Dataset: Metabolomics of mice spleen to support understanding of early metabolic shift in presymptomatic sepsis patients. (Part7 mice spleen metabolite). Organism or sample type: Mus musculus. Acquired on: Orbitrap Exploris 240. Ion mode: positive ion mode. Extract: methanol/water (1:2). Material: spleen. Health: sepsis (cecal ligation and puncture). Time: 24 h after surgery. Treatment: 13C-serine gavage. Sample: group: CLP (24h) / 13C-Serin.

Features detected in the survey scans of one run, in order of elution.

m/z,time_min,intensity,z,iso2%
358.172,5.79,5.2e5,-,-
375.260,5.79,3.5e5,-,-
202.107,5.79,3.4e5,-,-
197.128,5.79,3.2e5,-,-
615.144,5.79,3.1e5,-,-
90.055,5.79,3.0e5,-,-
259.105,5.80,2.2e6,1,-
473.240,5.80,2.1e6,-,-
404.229,5.80,1.1e6,1,-
333.156,5.80,9.8e5,-,-
643.341,5.80,7.7e5,-,-
530.294,5.80,4.3e5,-,-
269.160,5.80,4.0e5,-,-
352.187,5.80,4.0e5,-,-
420.234,5.80,3.6e5,2,-
275.079,5.80,3.2e5,-,-
379.197,5.81,9.3e5,-,-
927.043,5.81,8.8e5,2,-
460.751,5.81,7.5e5,-,-
636.338,5.81,6.6e5,3,-
388.219,5.81,6.5e5,-,-
464.025,5.81,6.4e5,-,-
331.198,5.81,6.3e5,-,-
384.115,5.81,6.1e5,-,-
373.256,5.81,5.6e5,-,-
593.330,5.81,4.9e5,-,-
297.168,5.81,4.3e5,-,-
528.266,5.81,4.1e5,-,-
544.235,5.81,4.0e5,2,-
436.218,5.81,3.3e5,-,-
136.076,5.82,1.9e6,-,-
400.198,5.82,1.7e6,1,-
137.060,5.82,1.2e6,-,-
206.139,5.82,8.2e5,-,-
104.053,5.82,6.9e5,-,-
696.715,5.82,5.7e5,-,-
409.245,5.82,4.4e5,-,-
625.692,5.82,4.3e5,3,-
705.392,5.82,4.2e5,3,-
316.187,5.82,3.8e5,-,-
697.384,5.82,3.2e5,-,-
353.178,5.82,3.0e5,-,-
404.193,5.83,3.3e6,1,-
782.252,5.83,2.9e6,-,-
782.453,5.83,2.9e6,-,-
297.145,5.83,2.2e6,-,-
143.118,5.83,2.0e6,-,-
782.653,5.83,1.9e6,-,-
782.052,5.83,1.6e6,1,-
782.854,5.83,1.3e6,-,-
468.275,5.83,1.1e6,2,-
211.105,5.83,9.6e5,-,-
919.045,5.83,8.7e5,2,-
460.277,5.83,7.8e5,-,-
414.253,5.83,7.5e5,2,-
460.027,5.83,6.7e5,2,-
384.716,5.83,5.9e5,2,-
666.116,5.83,5.6e5,-,-
171.113,5.83,5.3e5,-,-
342.156,5.83,4.3e5,-,-
666.365,5.83,3.9e5,-,-
620.362,5.83,3.8e5,-,-
631.341,5.83,3.6e5,-,-
652.854,5.83,3.5e5,-,-
429.230,5.83,3.3e5,2,-
870.137,5.83,3.2e5,-,-
758.108,5.83,3.1e5,3,-
431.219,5.84,3.3e6,2,-
247.129,5.84,2.5e6,-,-
802.662,5.84,7.4e5,-,-
802.862,5.84,6.9e5,-,-
398.228,5.84,5.7e5,-,-
861.430,5.84,4.7e5,-,-
345.213,5.84,4.4e5,-,-
413.238,5.84,3.9e5,-,-
439.254,5.84,3.1e5,-,-
661.321,5.86,2.0e6,-,-
425.239,5.86,2.0e6,-,-
86.096,5.86,1.7e6,-,-
308.158,5.86,1.1e6,1,-
245.090,5.86,1.0e6,-,-
241.095,5.86,9.6e5,-,-
595.344,5.86,7.4e5,2,-
104.071,5.86,7.1e5,-,-
802.463,5.86,7.1e5,-,-
373.244,5.86,6.7e5,-,-
320.164,5.86,6.1e5,-,-
510.291,5.86,5.6e5,-,-
300.155,5.86,5.1e5,-,-
886.844,5.86,4.4e5,3,-
526.964,5.86,4.4e5,-,-
803.062,5.86,4.1e5,-,-
803.264,5.86,3.9e5,-,-
768.426,5.86,3.8e5,-,-
802.260,5.86,3.7e5,-,-
173.092,5.86,3.7e5,-,-
642.043,5.87,2.9e6,3,-
185.128,5.87,2.8e6,1,-
274.176,5.87,1.7e6,-,-
204.136,5.87,1.0e6,-,-
